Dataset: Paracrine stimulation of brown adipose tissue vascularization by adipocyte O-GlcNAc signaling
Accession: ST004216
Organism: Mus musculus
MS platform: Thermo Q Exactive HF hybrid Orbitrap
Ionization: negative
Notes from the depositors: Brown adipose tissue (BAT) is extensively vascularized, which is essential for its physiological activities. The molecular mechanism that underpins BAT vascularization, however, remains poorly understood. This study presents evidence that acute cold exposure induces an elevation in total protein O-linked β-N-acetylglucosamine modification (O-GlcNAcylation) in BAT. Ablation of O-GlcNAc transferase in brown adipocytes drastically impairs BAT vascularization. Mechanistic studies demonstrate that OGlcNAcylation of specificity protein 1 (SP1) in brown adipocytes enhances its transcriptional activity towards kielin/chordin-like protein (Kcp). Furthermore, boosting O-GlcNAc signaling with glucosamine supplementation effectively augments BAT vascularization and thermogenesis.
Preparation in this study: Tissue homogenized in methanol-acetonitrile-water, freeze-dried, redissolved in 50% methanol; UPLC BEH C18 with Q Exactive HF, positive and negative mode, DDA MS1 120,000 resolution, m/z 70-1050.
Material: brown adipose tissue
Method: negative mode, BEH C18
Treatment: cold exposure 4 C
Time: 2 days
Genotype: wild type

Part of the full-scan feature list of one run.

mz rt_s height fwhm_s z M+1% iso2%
612.317 569 3.1e4 2 - - -
826.562 569 3.0e4 30 1 62 -
572.300 569 2.8e4 3 - - -
201.113 569 2.6e4 82 - - -
370.242 569 1.8e4 3 - - -
325.238 569 1.8e4 8 - - -
315.254 569 1.8e4 4 - - -
604.325 569 1.3e5 3 1 25 -
367.249 569 8.0e4 3 - - -
311.259 569 7.6e4 3 1 20 -
570.284 569 7.5e4 2 - - -
610.239 569 6.2e4 3 - - -
552.272 569 5.0e4 3 - - -
402.214 569 4.5e4 3 - - -
534.283 569 3.2e4 3 - - -
433.236 569 3.2e4 4 - - -
380.226 569 3.1e4 3 - - -
461.159 569 2.9e4 6 - - -
506.498 569 2.5e4 3 - - -
609.306 569 1.9e4 3 - - -
410.162 569 1.7e4 5 - - -
502.294 569 1.3e4 3 - - -
575.261 570 2.4e5 3 1 28 -
126.820 570 1.6e5 3 - - -
299.201 570 8.5e4 3 - - -
643.249 570 6.7e4 3 - - -
336.254 570 6.4e4 3 - - -
380.281 570 4.4e4 3 - - -
548.298 570 4.1e4 5 1 27 -
127.071 570 4.0e4 3 - - -
126.822 570 3.9e4 3 - - -
374.237 570 2.4e4 4 - - -
592.251 570 2.1e4 4 - - -
565.232 570 1.8e4 3 - - -
398.291 570 1.4e4 5 - - -
287.201 571 1.6e5 3 1 19 -
670.337 571 5.5e4 3 1 39 -
343.189 571 3.6e4 3 - - -
528.272 571 2.6e4 3 - - -
871.556 571 2.1e4 5 - - -
530.286 571 1.9e4 5 - - -
345.243 571 2.0e5 3 1 20 -
566.289 571 1.7e5 3 1 30 -
646.337 571 3.6e4 3 - - -
424.177 571 2.7e4 8 - - -
462.262 571 2.7e4 3 - - -
307.204 571 2.6e4 3 - - -
379.156 571 2.6e4 6 - - -
896.566 571 2.6e4 7 - - -
277.122 571 2.2e4 6 - - -
516.332 571 2.1e4 3 - - -
220.965 571 1.9e4 3 - - -
404.248 572 1.8e5 3 1 23 -
356.205 572 1.1e5 3 - - -
273.235 572 6.8e4 3 - - -
248.960 572 5.5e4 5 - - -
504.273 572 5.1e4 3 - - -
383.291 572 4.9e4 3 - - -
146.966 572 4.7e4 5 - - -
407.203 572 4.7e4 3 - - -
239.060 572 4.7e4 3 - - -
639.335 572 4.0e4 3 - - -
325.275 572 3.3e4 6 - - -
288.953 572 1.9e4 4 - - -
119.947 572 1.5e4 4 - - -
299.223 572 1.3e4 5 - - -
546.283 573 1.0e5 3 - - -
542.288 573 8.3e4 3 - - -
345.210 573 7.1e4 3 - - -
129.976 573 5.9e4 5 - - -
313.249 573 5.8e4 3 - - -
415.270 573 5.5e4 3 - - -
180.973 573 4.6e4 5 - - -
102.957 573 3.9e4 6 - - -
481.236 573 3.1e4 5 - - -
316.948 573 3.1e4 5 - - -
870.551 573 2.6e4 6 - - -
395.244 573 2.5e4 3 - - -
157.012 573 2.3e4 6 - - -
452.278 573 1.9e4 3 - - -
104.954 573 1.4e4 4 - - -
319.189 573 3.1e5 3 1 15 -
110.976 573 1.3e5 10 - - -
606.302 573 1.3e5 3 1 27 -
447.252 573 9.1e4 3 - - -
313.275 573 7.5e4 3 - - -
387.176 573 6.0e4 3 - - -
622.337 573 5.9e4 3 - - -
297.207 573 5.0e4 3 - - -
674.292 573 4.5e4 3 - - -
478.294 573 3.1e4 4 - - -
190.109 573 3.0e4 7 - - -
336.179 573 2.7e4 3 - - -
496.267 573 2.5e4 3 - - -
457.236 573 2.4e4 5 - - -
321.243 574 2.6e5 3 1 23 -
518.288 574 1.5e5 3 1 30 -
533.288 574 8.9e4 3 - - -
495.273 574 5.6e4 3 - - -
419.258 574 2.7e4 3 - - -
